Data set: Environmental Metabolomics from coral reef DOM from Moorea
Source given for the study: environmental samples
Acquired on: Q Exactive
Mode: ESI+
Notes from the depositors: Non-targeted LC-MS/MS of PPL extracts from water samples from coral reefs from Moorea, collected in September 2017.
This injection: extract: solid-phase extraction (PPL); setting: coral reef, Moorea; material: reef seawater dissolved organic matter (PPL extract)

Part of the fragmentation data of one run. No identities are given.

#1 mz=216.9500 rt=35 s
80.948:100.00
90.977:27.32

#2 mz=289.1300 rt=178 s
221.154:100.00
217.106:88.18
271.107:73.81
271.141:54.60
85.065:52.75
193.159:50.53
135.081:49.26
109.065:47.70
81.070:43.14
111.044:41.09
119.085:40.66
123.081:40.17
121.065:39.76
151.075:38.79
243.112:36.70
157.101:35.69
86.096:34.81
93.070:34.32

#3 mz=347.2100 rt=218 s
347.208:100.00
329.146:5.19
315.134:5.17
329.108:5.12
312.118:3.74
109.065:2.62
95.049:2.60
119.086:2.59
97.065:2.57
301.111:2.46
135.081:2.43
83.049:2.40
315.098:2.32
111.044:2.32
227.107:2.29
125.060:2.29
133.101:2.25
301.148:2.24

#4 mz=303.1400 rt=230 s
303.140:100.00
285.122:3.27
109.065:2.98
99.080:2.63
163.076:2.61
285.152:2.54
271.108:2.40
211.113:2.18
121.065:2.13
229.123:2.02
119.086:1.99
257.122:1.95
107.086:1.94
93.070:1.93
81.070:1.92
268.125:1.91
86.097:1.85
95.049:1.83

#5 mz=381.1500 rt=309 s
381.155:100.00
363.141:77.59
317.139:68.65
345.134:58.30
299.128:50.93
229.123:46.07
271.133:43.43
215.106:39.84
257.117:39.45
345.171:39.01
243.138:37.70
285.112:36.67
335.150:36.18
303.124:36.06
173.096:34.67
275.128:34.64
349.136:33.42
364.141:32.54

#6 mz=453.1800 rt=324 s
453.176:100.00
333.133:67.92
357.135:65.48
435.160:62.74
207.102:55.08
417.150:44.34
119.086:40.50
303.123:38.18
371.148:38.16
329.138:37.50
389.160:37.06
135.081:36.65
95.049:36.11
109.065:35.60
311.128:34.86
161.096:34.06
418.149:33.81
399.189:33.62

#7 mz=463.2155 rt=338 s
463.210:100.00
447.347:9.97
107.086:9.17
445.194:8.53
135.081:7.16
95.049:7.13
109.065:7.11
417.192:6.90
119.086:6.83
173.096:6.79
161.096:6.20
427.173:6.13
93.070:6.12
159.081:6.01
325.144:5.95
81.070:5.85
399.182:5.85
171.080:5.68

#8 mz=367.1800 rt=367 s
349.165:100.00
303.159:82.04
331.154:81.25
271.133:67.80
289.144:67.58
285.148:66.21
229.122:65.89
257.154:64.09
243.138:62.92
350.166:60.49
173.096:56.57
159.117:55.46
215.107:52.49
317.139:51.75
145.101:50.26
321.170:48.57
201.127:47.11
119.086:46.08

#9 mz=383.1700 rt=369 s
383.167:100.00
365.155:70.31
319.154:64.65
289.180:63.48
305.138:62.30
347.149:62.01
193.086:60.30
287.128:57.81
182.027:57.57
109.065:55.86
157.101:54.98
301.143:54.20
107.086:52.98
133.101:52.29
259.132:51.71
241.123:50.68
227.108:50.44
277.144:49.66

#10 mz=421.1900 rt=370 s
421.191:100.00
403.176:50.54
357.171:47.54
385.164:40.76
119.086:34.32
99.044:32.23
297.148:31.75
107.086:30.93
283.133:30.14
173.096:28.11
375.184:28.04
339.159:27.87
255.139:27.77
95.049:27.26
187.111:26.75
311.159:26.30
225.128:25.99
213.128:25.71

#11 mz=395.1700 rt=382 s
395.167:100.00
331.154:71.92
377.156:63.04
317.139:58.50
359.148:54.88
271.133:52.69
173.096:51.07
229.122:50.24
313.144:49.10
257.118:47.85
215.107:46.83
349.164:45.43
109.065:43.77
285.149:42.85
299.128:42.80
243.139:42.68
363.145:42.11
107.086:39.89

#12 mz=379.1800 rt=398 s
379.175:100.00
361.165:39.50
315.159:34.33
343.155:29.27
333.170:28.15
301.144:25.85
81.070:24.95
255.138:23.55
135.081:22.68
95.086:22.60
213.128:22.36
269.154:21.74
171.117:21.33
287.164:21.33
119.086:20.70
161.096:20.20
273.149:20.08
199.112:18.70

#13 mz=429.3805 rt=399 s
429.380:100.00
117.055:14.95
89.060:14.94
154.159:12.71
342.301:12.17
81.070:11.30
133.102:8.79
121.065:8.60
95.086:8.45
107.086:8.14
367.294:7.62
109.065:7.49
119.086:6.93
135.080:6.76
411.183:6.69
123.080:6.62
376.184:6.45
105.070:6.35

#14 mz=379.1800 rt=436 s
361.162:100.00
315.158:84.54
301.144:70.97
107.086:64.44
255.138:64.21
241.123:62.41
333.169:60.23
159.117:60.00
119.086:59.68
171.117:59.49
287.164:58.15
269.153:57.96
157.101:57.64
347.148:57.64
123.081:57.08
361.206:56.06
109.065:54.58
343.187:54.21

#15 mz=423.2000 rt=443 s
423.199:100.00
391.178:12.83
391.129:9.89
405.192:9.68
109.065:9.34
387.179:8.92
327.159:8.26
119.085:7.50
93.070:7.43
373.164:7.37
105.070:7.29
345.170:6.85
107.086:6.77
271.133:6.73
147.080:6.70
123.081:6.62
157.101:6.46
171.116:6.39

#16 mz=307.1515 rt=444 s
307.152:100.00
289.143:18.10
229.123:17.04
289.179:16.14
201.128:13.13
247.133:13.06
243.138:12.83
159.117:12.21
187.112:11.94
119.086:11.81
261.149:11.80
121.101:11.79
145.101:10.93
107.086:10.27
173.133:10.24
173.096:9.89
133.101:9.27
93.070:9.20

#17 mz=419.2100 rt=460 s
419.207:100.00
81.070:26.17
107.086:25.18
145.101:22.40
121.101:22.26
135.080:20.68
95.086:20.67
119.086:20.61
105.070:20.54
93.070:19.74
123.081:18.64
355.190:18.27
387.181:17.93
147.080:17.89
133.101:17.80
157.102:17.25
97.065:17.06
401.196:16.94

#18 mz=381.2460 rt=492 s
381.249:100.00
275.005:15.11
81.070:15.06
93.070:14.87
177.128:13.15
121.101:12.93
95.086:11.94
105.070:11.31
107.086:10.75
133.101:9.89
119.086:9.25
79.054:8.92
230.979:8.50
123.081:8.48
145.101:8.17
191.107:8.12
109.065:7.97
121.065:7.92

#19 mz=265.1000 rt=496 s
205.122:100.00
145.101:96.00
187.112:78.58
159.117:76.26
191.107:74.84
247.133:74.19
173.096:72.58
119.086:64.87
233.118:64.10
131.086:63.87
95.086:63.19
219.138:61.81
93.070:61.58
247.169:60.61
133.101:60.13
161.096:58.65
205.086:57.42
147.117:56.81

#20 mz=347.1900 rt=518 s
159.117:100.00
329.175:99.78
121.101:92.12
269.154:74.50
81.070:72.90
107.086:67.14
119.086:62.34
95.086:59.78
105.070:55.91
133.101:53.87
301.179:53.49
201.127:52.38
205.122:51.34
247.132:51.30
145.102:49.67
157.101:49.29
229.123:49.29
109.101:45.20
